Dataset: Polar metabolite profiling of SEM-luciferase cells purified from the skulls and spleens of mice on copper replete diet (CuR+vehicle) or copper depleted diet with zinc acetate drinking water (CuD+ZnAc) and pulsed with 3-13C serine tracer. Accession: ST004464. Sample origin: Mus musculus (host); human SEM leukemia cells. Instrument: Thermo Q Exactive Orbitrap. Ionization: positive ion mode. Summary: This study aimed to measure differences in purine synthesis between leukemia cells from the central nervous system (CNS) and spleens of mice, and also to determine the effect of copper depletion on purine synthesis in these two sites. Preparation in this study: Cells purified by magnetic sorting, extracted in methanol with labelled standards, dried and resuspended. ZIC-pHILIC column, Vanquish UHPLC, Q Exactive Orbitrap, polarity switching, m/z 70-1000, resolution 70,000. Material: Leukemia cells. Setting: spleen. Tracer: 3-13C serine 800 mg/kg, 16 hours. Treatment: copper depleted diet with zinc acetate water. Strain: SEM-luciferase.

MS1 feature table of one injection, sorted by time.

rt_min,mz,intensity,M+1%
2.00,445.262,7.4e5,52
2.00,272.214,7.3e5,-
2.00,399.726,7.1e5,-
2.00,467.272,5.9e5,-
2.00,355.204,5.8e5,-
2.00,632.351,5.3e5,-
2.00,321.228,5.2e5,-
2.00,566.331,4.5e5,-
2.00,424.319,4.1e5,-
2.00,442.339,3.5e5,-
2.00,316.198,3.5e5,-
2.00,460.243,3.5e5,-
2.00,546.319,3.4e5,-
2.00,429.344,3.2e5,-
2.00,676.378,3.2e5,-
2.03,258.199,5.2e5,-
2.03,305.236,3.2e5,-
2.05,119.085,3.7e5,-
2.05,682.389,3.6e5,-
2.05,326.240,3.6e5,-
2.07,180.174,8.1e5,-
2.07,290.242,7.8e5,-
2.07,398.304,7.7e5,-
2.07,266.068,6.8e5,-
2.07,357.721,6.0e5,-
2.07,332.135,4.2e5,-
2.07,197.153,3.8e5,-
2.07,424.143,3.6e5,-
2.07,368.701,3.1e5,-
2.07,306.252,3.0e5,-
2.09,163.075,8.6e5,-
2.09,118.065,8.1e5,-
2.09,208.168,7.3e5,-
2.09,295.200,6.2e5,-
2.09,252.151,5.5e5,-
2.09,638.362,5.4e5,-
2.09,315.111,4.9e5,-
2.09,181.158,4.8e5,-
2.09,301.273,4.4e5,-
2.09,452.251,4.3e5,-
2.09,296.232,4.3e5,-
2.09,227.161,4.2e5,-
2.09,281.130,4.0e5,-
2.09,355.998,3.9e5,-
2.09,548.330,3.7e5,-
2.09,736.509,3.4e5,-
2.09,255.200,3.3e5,-
2.09,570.423,3.1e5,-
2.09,210.183,2.6e5,-
2.11,250.172,9.2e5,-
2.11,550.309,7.8e5,-
2.11,368.261,7.8e5,-
2.11,500.276,7.1e5,-
2.11,544.300,6.7e5,-
2.11,256.221,6.7e5,-
2.11,474.262,6.6e5,62
2.11,588.325,6.0e5,-
2.11,371.307,5.6e5,-
2.11,288.218,5.4e5,-
2.11,192.138,4.1e5,-
2.11,250.057,4.0e5,-
2.11,179.142,3.6e5,-
2.11,702.506,3.2e5,-
2.11,167.106,2.9e5,-
2.13,329.230,8.5e5,-
2.13,401.324,8.3e5,-
2.13,175.147,7.8e5,-
2.13,240.191,7.0e5,-
2.13,348.048,6.7e5,-
2.13,242.170,5.7e5,-
2.13,242.207,5.2e5,-
2.13,416.263,4.5e5,-
2.13,328.096,3.9e5,-
2.13,504.308,3.6e5,-
2.15,275.223,9.3e5,-
2.15,445.026,5.9e5,-
2.15,163.147,5.0e5,-
2.15,240.092,4.8e5,-
2.15,123.080,4.2e5,-
2.15,310.099,3.7e5,-
2.15,195.137,3.5e5,-
2.17,506.284,8.8e5,-
2.17,209.152,6.5e5,-
2.17,594.335,6.0e5,-
2.17,456.254,5.4e5,-
2.17,386.271,4.6e5,-
2.17,240.227,4.6e5,-
2.17,534.278,4.5e5,-
2.17,790.503,4.4e5,-
2.17,272.225,3.7e5,-
2.17,261.209,3.6e5,-
2.17,287.243,3.2e5,-
2.17,109.101,3.0e5,-
2.19,316.234,8.8e5,-
2.19,462.265,8.2e5,-
2.19,216.156,7.4e5,-
2.19,342.248,7.3e5,-
2.19,372.240,7.2e5,-
2.19,371.208,7.1e5,-
2.19,400.221,6.3e5,-
2.19,490.256,6.2e5,-
2.19,453.317,5.4e5,-
2.19,238.197,5.4e5,-
2.19,847.223,5.0e5,-
2.19,258.162,4.8e5,-
2.19,163.132,4.7e5,-
2.19,460.285,4.4e5,-
2.19,224.025,4.4e5,-
2.19,212.199,4.0e5,-
2.19,219.054,3.5e5,-
2.19,312.314,3.2e5,-
2.19,155.106,3.2e5,-
2.19,257.216,2.8e5,-
2.19,411.200,2.7e5,-
2.21,193.143,8.9e5,-
2.21,259.230,7.2e5,-
2.21,402.211,6.6e5,-
2.21,314.221,6.1e5,-
2.21,237.165,5.6e5,-
2.21,180.101,5.5e5,-
2.21,360.258,5.3e5,-
2.21,384.255,4.6e5,-
2.21,418.242,4.5e5,-
2.21,340.195,4.2e5,-
2.21,247.082,4.0e5,-
2.21,345.268,3.8e5,-
2.21,228.155,3.1e5,-
2.21,156.149,2.9e5,-
2.21,90.091,2.5e5,-
2.21,246.164,2.5e5,-
2.23,384.203,5.6e5,-
2.23,412.232,3.5e5,-
2.23,207.055,3.2e5,-
2.23,244.148,3.1e5,-
2.25,97.076,9.0e5,-
2.25,122.071,7.9e5,-
2.25,446.234,6.1e5,-
2.25,119.089,4.0e5,-
2.25,176.139,3.8e5,-
2.25,374.219,2.5e5,-
2.26,310.237,9.4e5,-
2.26,431.011,9.4e5,-
2.26,283.020,4.8e5,-
2.28,332.229,5.4e5,-
2.28,226.078,4.1e5,-
2.30,135.101,3.3e5,-
2.32,195.076,3.5e5,-
2.32,837.518,3.2e5,-
2.32,184.132,3.0e5,-
2.32,909.518,2.7e5,-
2.32,906.570,2.6e5,-
2.34,174.148,4.6e5,-
2.34,840.543,4.0e5,-
2.34,274.193,3.7e5,-
2.34,828.521,3.0e5,-
2.34,797.556,2.7e5,-
2.34,818.607,2.5e5,-
2.34,839.604,2.2e5,-
2.36,252.072,5.4e5,-
2.36,208.014,5.1e5,-
2.36,443.279,3.5e5,-
2.36,274.266,3.0e5,-
2.36,844.624,2.4e5,-
2.38,356.238,5.6e5,-
2.38,196.096,4.0e5,-
2.38,156.080,4.0e5,-
2.38,296.222,3.5e5,-
2.38,726.504,3.4e5,-
2.38,860.584,3.3e5,-
2.38,238.058,3.1e5,-
2.38,502.011,3.0e5,-
2.38,722.563,2.7e5,-
2.38,700.494,2.6e5,-
2.38,87.063,2.4e5,-
2.38,158.096,2.3e5,-
2.38,857.559,2.2e5,-
2.40,366.056,4.8e5,-
2.40,90.065,3.5e5,-
2.40,812.641,3.3e5,-
2.40,880.560,2.8e5,-
2.40,778.541,2.6e5,-
2.40,767.546,2.5e5,-
2.40,355.324,2.4e5,-
2.42,299.150,2.8e5,-
2.42,297.123,2.3e5,-
2.42,312.314,2.2e5,-
2.44,212.147,4.6e5,-
2.44,558.165,3.2e5,-
2.44,442.338,3.1e5,-
2.44,340.232,3.0e5,-
2.44,483.034,2.6e5,-
2.44,326.994,2.5e5,-
2.46,227.172,7.9e5,-
2.46,314.169,5.1e5,-
2.46,190.097,4.5e5,-
2.46,156.138,4.3e5,-
2.46,870.967,3.4e5,-
2.46,424.341,3.4e5,-
2.46,246.237,3.3e5,-
2.46,355.098,3.2e5,-
